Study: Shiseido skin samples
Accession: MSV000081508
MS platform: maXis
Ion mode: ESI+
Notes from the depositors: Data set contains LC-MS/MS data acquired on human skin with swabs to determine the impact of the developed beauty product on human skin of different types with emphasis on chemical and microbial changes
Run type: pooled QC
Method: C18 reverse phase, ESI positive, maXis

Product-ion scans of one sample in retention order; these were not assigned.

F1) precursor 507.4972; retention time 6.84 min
507.5044 | 999; 499.0012 | 481; 448.8599 | 372; 440.7924 | 368; 488.8002 | 300; 427.4759 | 289; 504.8235 | 259; 343.3222 | 255; 245.9421 | 252; 95.0092 | 244

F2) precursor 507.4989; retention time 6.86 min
498.4916 | 999; 335.7426 | 647; 311.0294 | 569; 462.9861 | 564; 438.8405 | 541; 154.9973 | 469; 273.1518 | 441; 502.0809 | 441; 423.8035 | 430; 434.2741 | 424

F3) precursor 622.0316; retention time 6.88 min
622.0295 | 999; 475.9935 | 413; 435.3232 | 220; 398.8607 | 215; 290.9267 | 213; 482.8129 | 191; 393.9619 | 168; 582.0082 | 153; 333.8730 | 148; 604.7429 | 135

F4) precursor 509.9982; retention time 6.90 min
507.4967 | 999; 498.4865 | 613; 331.9618 | 314; 453.3196 | 271; 279.9168 | 244; 428.8751 | 232; 390.2274 | 212; 425.8169 | 204; 498.9870 | 194; 321.3841 | 189

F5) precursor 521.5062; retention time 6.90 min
507.4943 | 999; 498.4917 | 217; 507.9931 | 202; 516.5088 | 183; 422.1471 | 150; 229.9200 | 140; 175.9854 | 139; 519.0052 | 135; 311.2556 | 132; 511.0029 | 127

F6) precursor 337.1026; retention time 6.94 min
337.1036 | 999; 194.0087 | 130; 200.9359 | 107; 309.9189 | 107; 329.8915 | 104; 254.8855 | 85; 125.0204 | 73; 272.8921 | 60; 320.9081 | 49

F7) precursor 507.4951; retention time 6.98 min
498.4932 | 999; 456.7899 | 568; 365.8491 | 556; 507.4890 | 518; 342.8883 | 373; 320.9236 | 361; 433.9417 | 336; 175.9887 | 319; 505.1829 | 307; 460.8415 | 261

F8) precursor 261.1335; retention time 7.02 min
261.1317 | 999; 217.0374 | 330

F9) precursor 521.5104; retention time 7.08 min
507.5009 | 999; 498.4890 | 701; 340.9298 | 356; 252.8496 | 317; 487.7983 | 256; 433.9377 | 248; 517.0292 | 245; 397.3434 | 225; 492.8202 | 223; 381.0704 | 209

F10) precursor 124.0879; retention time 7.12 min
124.0886 | 999; 108.5342 | 415

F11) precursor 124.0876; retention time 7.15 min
124.0868 | 999; 123.0503 | 143

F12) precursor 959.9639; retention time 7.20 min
959.9569 | 999; 957.9918 | 262; 412.8765 | 200; 637.9722 | 169; 868.6028 | 152; 123.1182 | 142; 815.2117 | 129; 826.9650 | 126; 697.6923 | 123; 473.5240 | 114

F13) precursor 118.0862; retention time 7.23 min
118.0876 | 999; 106.5184 | 129; 108.0118 | 68

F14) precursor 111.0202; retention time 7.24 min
88.0045 | 999; 79.0166 | 961; 106.0144 | 797; 106.0720 | 221; 104.0862 | 163

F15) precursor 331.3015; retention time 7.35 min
306.9429 | 999; 113.0285 | 988; 329.2223 | 978; 308.8932 | 916; 81.0001 | 834; 329.1929 | 824; 300.9019 | 628; 315.8595 | 556; 319.0272 | 412; 319.1812 | 329

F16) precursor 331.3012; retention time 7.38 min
331.3008 | 999; 313.3034 | 374; 170.0953 | 293; 268.0056 | 279; 135.0871 | 205; 277.8805 | 127; 306.8859 | 115; 308.9021 | 104; 276.8944 | 70; 298.7685 | 51

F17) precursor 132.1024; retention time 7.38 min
86.0965 | 999; 132.1001 | 545; 115.9644 | 178; 116.9287 | 92; 100.9995 | 55

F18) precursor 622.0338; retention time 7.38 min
622.0275 | 999; 426.8192 | 265; 539.9932 | 223; 476.0060 | 198; 564.7833 | 185; 399.3629 | 180; 393.9828 | 168; 563.7518 | 165; 365.1380 | 163; 245.9026 | 150

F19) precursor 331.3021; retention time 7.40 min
75.0266 | 999; 149.0600 | 909; 311.8647 | 745; 313.2951 | 737; 203.1433 | 647; 297.0367 | 598; 289.1779 | 524; 326.8786 | 352; 131.0876 | 172

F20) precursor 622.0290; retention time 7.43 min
622.0270 | 999; 95.0490 | 199; 476.9938 | 184; 510.7824 | 168; 385.3962 | 163; 305.1347 | 150; 286.0417 | 136; 185.9556 | 135; 475.9893 | 135; 422.8538 | 128

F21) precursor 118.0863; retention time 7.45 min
118.0870 | 999; 99.5116 | 130

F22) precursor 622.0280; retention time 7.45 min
622.0233 | 999; 391.3547 | 273; 266.9217 | 198; 528.7701 | 183; 479.9894 | 177; 243.9433 | 169; 289.9513 | 166; 476.0145 | 158; 604.7142 | 148; 80.9471 | 139

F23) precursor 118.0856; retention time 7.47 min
118.0844 | 999; 100.2504 | 55

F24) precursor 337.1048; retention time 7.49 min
337.1052 | 999; 267.9284 | 166; 101.0602 | 146; 308.9121 | 130; 275.1661 | 120; 289.8564 | 110; 319.3311 | 104; 177.1285 | 93; 279.2064 | 86; 290.9005 | 81

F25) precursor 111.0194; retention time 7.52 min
108.5161 | 999; 109.5169 | 214; 90.5253 | 204; 99.5671 | 131

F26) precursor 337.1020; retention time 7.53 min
337.1036 | 999; 293.8637 | 168; 132.8863 | 146; 213.0708 | 140; 318.3210 | 128; 93.0687 | 109; 95.0036 | 84; 268.9644 | 82

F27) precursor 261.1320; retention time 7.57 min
261.1294 | 999; 135.0111 | 309; 238.9094 | 309; 243.0574 | 233; 245.0997 | 196

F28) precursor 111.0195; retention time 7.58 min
91.0085 | 999; 92.9385 | 999; 92.9511 | 823; 100.0129 | 823; 106.0152 | 658

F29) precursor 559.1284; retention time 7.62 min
559.1304 | 999; 370.6602 | 101; 136.9729 | 78; 214.9123 | 67; 301.2185 | 61; 423.8278 | 56; 302.0567 | 54; 297.0876 | 53; 241.1118 | 51; 357.0639 | 47

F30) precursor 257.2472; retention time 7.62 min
257.2435 | 999; 215.8941 | 182; 103.0764 | 176; 235.8956 | 148; 104.1038 | 138; 174.1165 | 136; 238.9180 | 134; 233.8981 | 121; 252.9174 | 119; 239.2330 | 117

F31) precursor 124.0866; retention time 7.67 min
124.0845 | 999; 124.0385 | 164; 123.0925 | 117; 124.1292 | 36

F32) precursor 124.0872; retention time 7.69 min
124.0872 | 999; 123.0916 | 187; 124.0421 | 151; 123.0554 | 118

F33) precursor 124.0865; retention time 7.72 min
124.0873 | 999; 124.0344 | 467; 124.1160 | 229; 123.0923 | 201

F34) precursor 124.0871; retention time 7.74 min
124.0867 | 999; 123.0934 | 117; 124.0350 | 64

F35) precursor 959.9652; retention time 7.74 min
959.9625 | 999; 941.0432 | 244; 632.6992 | 213; 369.8655 | 207; 896.9013 | 200; 925.5851 | 160; 637.6028 | 157; 578.7346 | 142; 778.3501 | 130; 910.4281 | 123

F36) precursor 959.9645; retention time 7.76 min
959.9696 | 999; 885.5945 | 179; 899.5726 | 177; 599.7131 | 174; 383.0215 | 172; 920.5231 | 153; 537.7566 | 149; 379.0095 | 127; 682.7877 | 110; 622.0334 | 84

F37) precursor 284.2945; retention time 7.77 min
89.0592 | 999; 261.8963 | 605; 265.2644 | 562; 163.1461 | 520; 265.8925 | 437

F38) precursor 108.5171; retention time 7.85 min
108.5180 | 999; 99.5108 | 202; 101.3139 | 25

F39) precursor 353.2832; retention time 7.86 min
103.0796 | 999; 331.3065 | 771; 300.8776 | 607; 131.0864 | 444; 251.2714 | 418; 332.3164 | 418; 312.2838 | 340; 117.0759 | 300; 169.1404 | 287; 333.1585 | 72

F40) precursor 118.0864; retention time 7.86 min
118.0871 | 999; 99.5137 | 165

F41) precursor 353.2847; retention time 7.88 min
331.2986 | 999; 349.3075 | 320; 308.0786 | 292; 158.9652 | 279; 313.2978 | 238; 311.8133 | 235; 310.9677 | 221; 351.2258 | 207; 332.2800 | 170; 332.2386 | 51

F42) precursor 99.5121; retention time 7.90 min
99.5102 | 999; 88.0237 | 407

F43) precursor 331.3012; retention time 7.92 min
331.3044 | 999; 149.0597 | 201; 95.0151 | 188; 314.2974 | 172; 162.9040 | 160; 302.8203 | 147; 295.2775 | 145; 284.1343 | 90; 329.1532 | 35

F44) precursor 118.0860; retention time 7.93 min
118.0875 | 999

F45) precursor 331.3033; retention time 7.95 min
331.3039 | 999; 191.1438 | 178; 314.8741 | 145; 289.1263 | 132; 308.9001 | 129; 90.9732 | 125; 199.9187 | 119; 313.2922 | 106; 315.2890 | 101; 235.7890 | 96

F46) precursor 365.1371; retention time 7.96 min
318.1715 | 999; 321.2681 | 960; 226.9494 | 947; 250.1149 | 907; 83.0182 | 867; 253.8787 | 867; 347.3134 | 618

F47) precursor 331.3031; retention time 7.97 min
331.3012 | 999; 113.0257 | 194; 148.0836 | 184; 313.3024 | 177; 329.1569 | 172; 246.2354 | 154; 329.2905 | 135; 95.0147 | 134; 329.2070 | 130; 271.2413 | 128

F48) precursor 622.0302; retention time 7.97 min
622.0295 | 999; 185.8961 | 276; 285.8211 | 264; 329.9651 | 251; 558.6511 | 211; 540.0209 | 195; 247.9251 | 181; 393.9860 | 179; 117.0978 | 166; 445.7930 | 166

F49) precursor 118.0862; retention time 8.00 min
118.0878 | 999

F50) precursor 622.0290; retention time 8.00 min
622.0342 | 999; 540.0265 | 181; 334.3549 | 170; 558.0209 | 165; 207.0292 | 163; 272.9724 | 149; 338.1208 | 149; 394.7631 | 147; 536.7053 | 147; 541.0077 | 147

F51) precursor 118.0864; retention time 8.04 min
118.0855 | 999; 117.9575 | 131; 117.0699 | 129; 118.5631 | 21

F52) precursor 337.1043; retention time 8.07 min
337.1084 | 999; 198.8580 | 365; 232.1203 | 320; 295.0676 | 283; 277.1440 | 231

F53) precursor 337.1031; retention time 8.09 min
337.1040 | 999; 190.0841 | 191; 143.0826 | 182; 185.8845 | 166; 335.2732 | 140; 275.3218 | 93

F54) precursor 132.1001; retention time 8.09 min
132.1031 | 999; 111.0206 | 694; 129.0277 | 208; 97.9559 | 194; 86.1015 | 140

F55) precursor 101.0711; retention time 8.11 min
101.0721 | 999; 100.0749 | 154; 101.1653 | 128; 100.1107 | 95

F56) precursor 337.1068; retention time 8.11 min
337.1021 | 999; 321.1870 | 136; 289.8595 | 130; 275.1980 | 128; 335.2247 | 122; 335.2621 | 117; 162.9044 | 113

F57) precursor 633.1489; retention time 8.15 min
633.1518 | 999; 301.0628 | 109; 373.1012 | 85; 357.0794 | 82; 584.6121 | 54; 561.9979 | 40; 520.8493 | 35; 233.1700 | 35; 416.7247 | 32; 495.0196 | 30

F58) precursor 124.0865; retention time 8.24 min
124.0875 | 999; 123.0947 | 109; 124.1153 | 52

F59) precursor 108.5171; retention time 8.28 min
106.0194 | 999

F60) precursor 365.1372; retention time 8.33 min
365.1392 | 999; 349.2531 | 170; 339.0879 | 167; 163.0671 | 162

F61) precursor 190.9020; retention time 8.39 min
110.0717 | 999; 169.9478 | 754

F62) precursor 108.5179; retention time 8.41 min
90.5106 | 999

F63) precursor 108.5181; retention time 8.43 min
108.5209 | 999; 100.5089 | 344

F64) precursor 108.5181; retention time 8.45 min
82.0625 | 999; 100.3073 | 437; 99.7094 | 362; 99.6483 | 237; 100.1591 | 200

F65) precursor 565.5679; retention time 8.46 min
310.3119 | 999; 282.2809 | 754; 310.3427 | 277; 229.0714 | 214; 218.0906 | 210; 327.3423 | 203; 311.3251 | 199; 328.3392 | 184; 371.2217 | 165; 309.3244 | 155

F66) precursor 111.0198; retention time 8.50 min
89.0093 | 999

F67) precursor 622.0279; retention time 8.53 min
622.0255 | 999; 393.9698 | 152; 542.7148 | 137; 440.7416 | 132; 619.4136 | 126; 412.0039 | 118; 577.8304 | 99; 464.8223 | 96; 332.9400 | 87; 267.9380 | 86

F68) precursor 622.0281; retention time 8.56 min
622.0239 | 999; 540.0015 | 223; 588.8443 | 145; 413.9900 | 118; 186.1230 | 110; 393.9714 | 99; 314.9428 | 97; 523.4263 | 87; 315.1365 | 83; 498.9350 | 83

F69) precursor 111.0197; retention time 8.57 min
98.9665 | 999

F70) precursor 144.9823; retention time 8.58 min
144.9807 | 999; 121.9651 | 865

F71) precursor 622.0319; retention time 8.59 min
622.0302 | 999; 413.9799 | 304; 452.7367 | 293; 254.9264 | 245; 351.9529 | 205; 557.4976 | 194; 476.0053 | 185; 290.8338 | 183; 564.6514 | 181; 247.9368 | 179

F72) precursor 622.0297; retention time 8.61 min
622.0349 | 999; 117.0903 | 234; 481.3553 | 104; 177.1126 | 103; 284.8129 | 103; 561.5276 | 99; 157.1222 | 95; 317.1484 | 91; 229.9132 | 82; 393.2939 | 80

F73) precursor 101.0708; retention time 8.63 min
101.0721 | 999; 100.0714 | 125

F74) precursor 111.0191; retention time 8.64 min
97.0071 | 999; 109.0187 | 957; 88.0045 | 781

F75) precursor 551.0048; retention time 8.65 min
537.4898 | 999; 384.7393 | 617; 296.2541 | 445; 528.0184 | 441; 528.4921 | 386; 527.9874 | 351; 528.6367 | 351; 536.9844 | 351; 545.9633 | 351; 295.2664 | 336

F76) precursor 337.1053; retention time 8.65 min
337.1031 | 999; 335.2117 | 51

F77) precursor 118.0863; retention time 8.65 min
118.0870 | 999; 93.3850 | 28

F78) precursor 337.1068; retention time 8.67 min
337.1046 | 999; 303.3177 | 108; 331.8785 | 105; 313.8775 | 97; 252.1084 | 82; 205.1187 | 73; 300.8086 | 28

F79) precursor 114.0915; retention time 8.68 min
114.0921 | 999; 114.0517 | 119

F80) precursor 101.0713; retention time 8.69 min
101.0713 | 999; 101.5082 | 113; 101.1582 | 24; 101.3110 | 20

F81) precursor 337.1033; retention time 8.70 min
337.1064 | 999; 335.2583 | 226; 125.0214 | 190; 335.3239 | 181; 149.1290 | 174; 218.8682 | 150; 335.2141 | 132; 201.8574 | 80; 316.3624 | 49

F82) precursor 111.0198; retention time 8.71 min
88.0028 | 999

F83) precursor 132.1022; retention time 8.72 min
132.0985 | 999; 86.0961 | 662; 120.0258 | 657; 115.9626 | 561; 86.1151 | 488; 125.9616 | 477; 118.9691 | 370; 103.0480 | 180

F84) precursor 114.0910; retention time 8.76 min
114.0892 | 999; 114.1143 | 262; 113.1090 | 133; 114.0652 | 124

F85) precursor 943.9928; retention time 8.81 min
943.9921 | 999; 559.5400 | 112; 876.2733 | 111; 371.1301 | 102; 279.9676 | 94; 467.3733 | 80; 737.3387 | 79; 927.5510 | 77; 242.8480 | 73; 816.3112 | 70

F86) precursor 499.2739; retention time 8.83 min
499.2713 | 999; 284.8165 | 132; 448.8741 | 121; 285.8363 | 112; 184.8923 | 107; 395.8054 | 98; 333.0400 | 86; 182.8975 | 84; 436.0670 | 76; 294.9396 | 74

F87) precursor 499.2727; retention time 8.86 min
499.2765 | 999; 284.8162 | 438; 165.9238 | 218; 457.3126 | 203; 188.0287 | 188; 82.9439 | 180; 206.0890 | 157; 459.0323 | 140; 80.9482 | 138; 286.9691 | 130

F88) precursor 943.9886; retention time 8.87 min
943.9988 | 999; 892.9171 | 291; 385.1181 | 262; 425.8632 | 262; 270.9580 | 252; 284.8492 | 212; 173.1135 | 210; 940.6214 | 210; 687.5299 | 194; 509.6709 | 173

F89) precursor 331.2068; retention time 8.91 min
331.2067 | 999; 162.9063 | 326; 152.1049 | 194; 163.9074 | 156; 132.1016 | 149; 167.9246 | 136; 329.1942 | 104; 165.9235 | 102; 297.2357 | 102

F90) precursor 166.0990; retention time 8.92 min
166.0953 | 999; 125.0358 | 118

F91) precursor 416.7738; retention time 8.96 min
80.9459 | 999; 180.9198 | 536; 415.2361 | 300; 82.9416 | 259; 208.9683 | 218; 395.4218 | 54

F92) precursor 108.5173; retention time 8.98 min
107.9720 | 999; 107.0846 | 964; 108.0542 | 964

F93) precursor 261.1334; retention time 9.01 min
261.1315 | 999; 260.2302 | 172; 260.1303 | 114

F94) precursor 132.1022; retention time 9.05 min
132.0997 | 999; 86.0954 | 300; 82.0502 | 291; 118.9604 | 288

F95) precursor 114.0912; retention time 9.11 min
114.0913 | 999; 114.0573 | 118; 113.0462 | 108

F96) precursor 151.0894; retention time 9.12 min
151.0871 | 999; 135.0558 | 412; 118.9688 | 316; 124.0854 | 236; 109.0761 | 160

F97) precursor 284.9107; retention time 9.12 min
279.9112 | 999; 283.1940 | 605; 242.0426 | 364; 90.9738 | 342; 110.0685 | 330; 262.9004 | 315; 218.8861 | 312; 174.8619 | 297; 281.9096 | 270; 243.8878 | 259

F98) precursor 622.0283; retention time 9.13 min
622.0272 | 999; 231.9069 | 267; 354.9701 | 264; 371.1928 | 264; 367.2784 | 237; 243.9483 | 222; 558.0205 | 219; 308.8304 | 210; 179.1789 | 200; 215.0204 | 200

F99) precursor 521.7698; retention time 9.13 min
190.9041 | 999; 360.0323 | 195; 291.8248 | 184; 355.9790 | 181; 178.9004 | 179; 358.8119 | 168; 315.2537 | 161; 208.9189 | 147; 191.0876 | 131; 374.7314 | 117

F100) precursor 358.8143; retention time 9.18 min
190.9020 | 999; 357.1816 | 197; 191.9014 | 187; 190.9716 | 135; 296.9772 | 135; 317.9261 | 87; 209.9156 | 79; 313.1914 | 72; 193.0880 | 61
